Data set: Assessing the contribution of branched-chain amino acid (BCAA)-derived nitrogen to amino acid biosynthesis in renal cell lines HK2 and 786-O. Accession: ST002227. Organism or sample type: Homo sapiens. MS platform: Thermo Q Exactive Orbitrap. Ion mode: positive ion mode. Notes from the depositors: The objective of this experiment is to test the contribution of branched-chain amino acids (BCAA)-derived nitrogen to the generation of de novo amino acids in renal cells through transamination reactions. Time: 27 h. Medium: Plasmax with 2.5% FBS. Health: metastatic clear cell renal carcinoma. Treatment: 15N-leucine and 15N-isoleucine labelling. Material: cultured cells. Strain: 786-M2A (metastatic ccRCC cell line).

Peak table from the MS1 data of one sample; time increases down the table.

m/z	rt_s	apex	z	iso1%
306.180	647	1.8e5	-	-
249.095	647	1.8e5	-	-
409.140	647	1.7e5	-	-
449.132	649	1.1e6	1	16
244.165	649	7.5e5	-	-
344.065	649	5.0e5	-	-
260.026	649	4.0e5	-	-
526.430	649	1.9e5	-	-
438.200	649	1.5e5	-	-
272.171	650	9.5e5	-	-
112.050	650	3.7e5	-	-
212.124	650	2.7e5	-	-
423.182	650	2.3e5	-	-
212.179	650	2.2e5	-	-
212.116	650	1.7e5	-	-
189.123	650	1.7e5	-	-
235.153	650	1.5e5	-	-
212.072	650	1.5e5	-	-
157.073	650	1.4e5	-	-
382.199	650	1.3e5	-	-
367.164	650	1.1e5	-	-
315.157	651	1.0e6	1	14
214.098	651	8.6e5	-	-
98.984	651	8.5e5	-	-
212.105	651	7.4e5	-	-
88.039	651	6.6e5	-	-
148.043	651	4.5e5	-	-
166.097	651	1.9e5	-	-
216.057	651	1.5e5	-	-
283.164	651	1.5e5	-	-
401.194	651	1.4e5	-	-
495.100	651	1.3e5	-	-
333.176	652	3.9e5	-	-
168.068	652	2.7e5	-	-
212.059	652	2.5e5	-	-
367.120	652	2.4e5	-	-
342.201	652	1.8e5	-	-
374.036	652	1.4e5	-	-
399.143	652	1.2e5	-	-
219.097	654	5.5e5	-	-
251.184	654	4.1e5	-	-
257.149	654	1.7e5	-	-
212.012	654	1.6e5	-	-
273.167	654	1.5e5	-	-
252.137	654	1.3e5	-	-
261.241	654	1.3e5	-	-
172.133	654	1.2e5	-	-
306.129	654	1.2e5	-	-
270.147	655	3.9e5	-	-
237.169	655	1.7e5	-	-
159.056	655	1.4e5	-	-
364.341	655	1.3e5	-	-
195.087	656	1.0e6	-	-
104.107	656	1.0e6	-	-
391.283	656	9.8e5	-	-
172.116	656	8.7e5	-	-
332.184	656	6.4e5	-	-
438.378	656	6.3e5	-	-
482.404	656	5.3e5	-	-
196.080	656	5.3e5	-	-
120.065	656	5.1e5	-	-
394.351	656	4.7e5	-	-
526.430	656	4.6e5	-	-
89.036	656	4.4e5	-	-
232.190	656	4.4e5	-	-
400.243	656	4.1e5	-	-
380.336	656	3.9e5	-	-
114.127	656	3.2e5	-	-
228.268	656	3.2e5	-	-
424.362	656	2.9e5	-	-
388.226	656	2.9e5	-	-
111.055	656	2.7e5	-	-
383.216	656	2.7e5	-	-
452.394	656	2.6e5	-	-
570.456	656	2.5e5	-	-
129.066	656	2.4e5	-	-
354.284	656	2.4e5	-	-
512.414	656	2.3e5	-	-
556.440	656	2.3e5	-	-
239.148	656	2.3e5	-	-
468.389	656	2.3e5	-	-
350.325	656	2.3e5	-	-
405.198	656	2.2e5	-	-
157.097	656	2.2e5	-	-
117.031	656	2.1e5	-	-
408.367	656	2.0e5	-	-
336.310	656	1.9e5	-	-
300.201	656	1.9e5	-	-
237.195	656	1.8e5	-	-
254.044	656	1.8e5	-	-
213.018	656	1.8e5	-	-
614.482	656	1.8e5	-	-
496.419	656	1.7e5	-	-
540.445	656	1.6e5	-	-
240.170	656	1.5e5	-	-
164.091	656	1.4e5	-	-
131.081	656	1.4e5	-	-
166.107	656	1.3e5	-	-
178.008	657	8.5e5	-	-
130.097	657	2.9e5	-	-
242.076	657	2.7e5	-	-
157.060	657	2.6e5	-	-
179.005	657	2.3e5	-	-
156.026	657	1.7e5	-	-
245.149	657	1.6e5	-	-
199.082	657	1.5e5	-	-
212.112	657	1.4e5	-	-
100.039	657	1.3e5	-	-
387.190	659	1.1e6	1	15
162.076	659	1.0e6	-	-
177.100	659	7.8e5	-	-
115.086	659	5.8e5	-	-
133.097	659	4.9e5	-	-
114.055	659	4.7e5	-	-
90.091	659	3.2e5	-	-
351.198	659	2.7e5	-	-
160.073	659	2.7e5	-	-
158.092	659	2.3e5	-	-
127.086	659	1.7e5	-	-
220.094	659	1.6e5	-	-
246.078	659	1.4e5	-	-
355.009	659	1.4e5	-	-
430.070	659	1.4e5	-	-
82.052	659	1.1e5	-	-
200.102	660	9.8e5	-	-
246.109	660	4.6e5	-	-
246.155	660	4.2e5	-	-
144.065	660	2.9e5	-	-
391.192	660	2.9e5	-	-
333.027	660	2.8e5	-	-
141.066	660	1.9e5	-	-
334.024	660	1.5e5	-	-
145.097	660	1.5e5	-	-
98.060	660	1.4e5	-	-
173.080	660	1.1e5	-	-
373.179	661	3.0e5	-	-
175.071	661	2.1e5	-	-
176.125	661	1.8e5	-	-
360.149	661	1.5e5	-	-
369.025	661	1.2e5	-	-
432.067	661	1.2e5	-	-
274.068	661	1.0e5	-	-
138.066	661	9.1e4	-	-
285.118	663	3.9e5	-	-
176.079	663	2.1e5	-	-
159.065	663	1.5e5	-	-
165.113	663	1.3e5	-	-
212.130	663	1.2e5	-	-
199.179	663	1.2e5	-	-
95.060	663	1.2e5	-	-
322.153	664	1.6e5	-	-
470.143	664	1.4e5	-	-
148.080	664	1.3e5	-	-
158.096	664	8.9e4	-	-
409.172	665	9.4e5	1	14
192.032	665	3.8e5	-	-
237.911	665	1.8e5	-	-
610.182	665	1.7e5	-	-
412.112	665	1.5e5	-	-
97.039	665	1.3e5	-	-
84.064	665	1.1e5	-	-
169.085	665	8.8e4	-	-
141.113	666	1.1e6	1	8
98.984	666	8.8e5	-	-
88.075	666	7.6e5	-	-
148.096	666	2.0e5	-	-
537.165	666	1.9e5	-	-
199.990	666	1.5e5	-	-
218.149	666	1.3e5	-	-
333.188	666	9.3e4	-	-
538.162	668	1.4e5	-	-
146.027	668	1.4e5	-	-
151.111	668	9.9e4	-	-
143.081	668	9.0e4	-	-
320.242	669	2.7e5	-	-
468.388	669	1.6e5	-	-
363.186	669	1.2e5	-	-
214.006	669	1.2e5	-	-
139.075	669	8.7e4	-	-
365.104	670	1.1e6	1	14
345.105	670	1.9e5	-	-
139.050	670	1.6e5	-	-
210.169	670	1.3e5	-	-
199.144	670	1.2e5	-	-
381.078	670	1.2e5	-	-
169.058	670	1.1e5	-	-
188.091	670	1.0e5	-	-
141.138	671	1.8e5	-	-
112.087	671	9.6e4	-	-
136.105	671	9.5e4	-	-
150.026	671	8.9e4	-	-
98.984	673	8.4e5	-	-
576.191	673	4.9e5	1	24
125.000	673	3.7e5	-	-
568.183	673	1.7e5	-	-
234.088	673	1.3e5	-	-
578.207	673	9.8e4	-	-
82.052	673	9.7e4	-	-
111.044	673	9.2e4	-	-
156.042	674	9.7e5	-	-
212.084	674	3.4e5	-	-
252.048	674	2.9e5	-	-
222.029	674	2.4e5	-	-
271.103	674	1.8e5	-	-
306.253	674	1.4e5	-	-
375.198	674	1.2e5	-	-
186.052	674	1.2e5	-	-
125.090	674	1.2e5	-	-
172.133	674	1.2e5	-	-
113.059	674	9.6e4	-	-
253.998	674	9.1e4	-	-
226.180	674	9.0e4	-	-
417.142	675	6.0e5	-	-
284.032	675	4.7e5	-	-
395.160	675	3.4e5	-	-
232.040	675	2.3e5	-	-
263.048	675	2.2e5	-	-
344.227	675	1.6e5	-	-
155.046	675	1.5e5	-	-
189.178	675	1.3e5	-	-
389.110	675	1.3e5	-	-
234.067	675	1.1e5	-	-
200.200	675	1.1e5	-	-
144.993	675	9.8e4	-	-
316.161	675	9.6e4	-	-
185.070	676	5.5e5	-	-
264.047	676	2.7e5	-	-
340.027	676	2.1e5	-	-
358.121	676	1.7e5	-	-
142.086	676	1.7e5	-	-
86.096	676	1.5e5	-	-
268.029	676	1.5e5	-	-
232.094	676	1.4e5	-	-
367.139	676	1.3e5	-	-
103.086	676	1.2e5	-	-
495.118	676	1.2e5	-	-
166.975	676	1.1e5	-	-
256.059	676	1.0e5	-	-
250.118	676	9.5e4	-	-
187.999	676	9.4e4	-	-
274.909	676	8.8e4	-	-
184.044	678	4.0e5	-	-
184.143	678	2.2e5	-	-
264.054	678	1.2e5	-	-
128.143	678	1.2e5	-	-
447.159	678	1.0e5	-	-
184.005	679	3.1e5	-	-
446.167	679	2.4e5	-	-
336.139	679	2.2e5	-	-
184.052	679	2.0e5	-	-
139.050	679	1.5e5	-	-
173.021	679	1.3e5	-	-
212.032	679	1.2e5	-	-
201.159	679	9.1e4	-	-
231.097	680	6.8e5	1	13
263.054	680	2.6e5	-	-
251.054	680	2.4e5	-	-
228.037	680	2.1e5	-	-
276.166	680	1.3e5	-	-
155.117	680	1.0e5	-	-
179.127	680	1.0e5	-	-
88.075	682	7.5e5	-	-
106.086	682	2.7e5	-	-
400.243	682	2.1e5	-	-
284.171	682	1.4e5	-	-
205.081	682	1.2e5	-	-
143.106	682	1.1e5	-	-
268.892	682	1.1e5	-	-
160.096	682	1.0e5	-	-
184.045	683	3.2e5	-	-
184.059	683	2.6e5	-	-
184.089	683	2.0e5	-	-
255.064	683	1.2e5	-	-
100.122	683	1.1e5	-	-
212.060	683	1.1e5	-	-
184.054	684	1.9e5	-	-
100.108	684	1.9e5	-	-
100.101	684	9.1e4	-	-
167.106	685	1.1e5	-	-
242.157	687	1.5e5	-	-
101.109	687	9.0e4	-	-
184.066	688	9.7e5	-	-
98.984	688	9.3e5	-	-
130.050	688	8.8e5	-	-
184.095	688	3.9e5	-	-
184.101	688	3.8e5	-	-
190.992	688	3.1e5	-	-
100.102	688	1.4e5	-	-
172.152	688	1.3e5	-	-
191.066	688	1.2e5	-	-
94.065	688	1.1e5	-	-
140.021	688	1.1e5	-	-
228.083	688	9.2e4	-	-
188.175	689	9.9e5	-	-
405.198	689	2.5e5	1	19
89.071	689	2.4e5	-	-
260.052	689	2.3e5	-	-
86.096	689	1.5e5	-	-
158.165	689	1.4e5	-	-
378.070	689	1.3e5	-	-
402.079	689	1.3e5	-	-
570.456	689	1.3e5	-	-
170.096	689	1.2e5	-	-
241.030	689	1.1e5	-	-
138.066	689	1.1e5	-	-
143.039	689	1.1e5	-	-
220.177	689	1.0e5	-	-
212.078	689	1.0e5	-	-
159.149	689	9.1e4	-	-
158.154	690	6.0e5	-	-
178.058	690	3.2e5	-	-
212.974	690	1.6e5	-	-
166.143	690	1.0e5	-	-
276.118	690	9.4e4	-	-
252.967	690	9.1e4	-	-
275.103	692	8.5e5	-	-
88.075	692	6.7e5	-	-
310.234	692	3.1e5	-	-
245.060	692	2.1e5	-	-
301.070	692	1.7e5	-	-
383.115	692	1.6e5	-	-
349.066	692	1.3e5	-	-
511.096	692	9.8e4	-	-
131.106	692	9.8e4	-	-
234.087	693	1.6e5	-	-
402.136	693	1.5e5	-	-
214.969	693	1.4e5	-	-
234.114	693	1.2e5	-	-
145.133	693	1.2e5	-	-
298.096	694	2.9e5	-	-
170.128	694	1.6e5	-	-
413.265	694	1.2e5	-	-
300.036	694	1.0e5	-	-
401.139	695	8.3e5	-	-
431.072	695	6.6e5	-	-
348.069	695	4.9e5	-	-
112.050	695	3.0e5	-	-
250.093	695	2.7e5	-	-
236.080	695	2.2e5	-	-
308.063	695	2.2e5	-	-
212.109	695	1.3e5	-	-
193.094	697	7.7e5	-	-
184.101	697	2.3e5	-	-
199.084	697	1.9e5	-	-
101.107	697	1.9e5	-	-
420.162	697	1.3e5	-	-
139.086	697	9.3e4	-	-
212.071	697	9.3e4	-	-
138.055	698	8.1e5	-	-
422.035	698	6.8e5	-	-
147.168	698	4.5e5	-	-
405.008	698	3.5e5	-	-
144.065	698	2.7e5	-	-
168.065	698	1.9e5	-	-
260.043	698	1.4e5	-	-
176.091	698	1.0e5	-	-
224.136	698	1.0e5	-	-
144.993	698	1.0e5	-	-
496.419	698	9.5e4	-	-
646.034	698	9.3e4	-	-
630.069	699	9.9e5	1	34
652.051	699	4.2e5	1	37
126.054	699	1.4e5	-	-
423.033	699	1.1e5	-	-
342.201	699	1.1e5	-	-
614.482	699	9.2e4	-	-
674.032	700	2.8e5	1	41
212.086	700	2.5e5	-	-
364.120	700	1.9e5	-	-
276.106	700	1.2e5	-	-
184.107	700	1.1e5	-	-
234.089	702	1.7e5	-	-
262.150	702	1.2e5	-	-
260.196	702	1.0e5	-	-
468.388	703	1.3e5	-	-
158.173	703	1.1e5	-	-
425.043	703	1.0e5	-	-
347.166	703	9.9e4	-	-
292.102	705	1.7e5	-	-
98.984	707	7.5e5	-	-
324.058	707	4.7e5	-	-
615.153	707	3.3e5	-	-
274.091	707	2.1e5	-	-
338.266	707	1.0e5	-	-
86.096	708	3.0e5	-	-
246.133	708	9.6e4	-	-
304.211	708	8.8e4	-	-
350.986	709	1.4e5	-	-
233.149	709	9.1e4	-	-
241.154	710	9.3e5	-	-
309.203	710	5.5e5	1	17
202.921	710	3.4e5	-	-
234.917	710	3.0e5	-	-
151.096	710	2.7e5	-	-
122.081	710	2.7e5	-	-
147.162	710	2.5e5	-	-
268.892	710	2.2e5	-	-
112.112	710	2.0e5	-	-
168.946	710	1.7e5	-	-
162.929	710	1.5e5	-	-
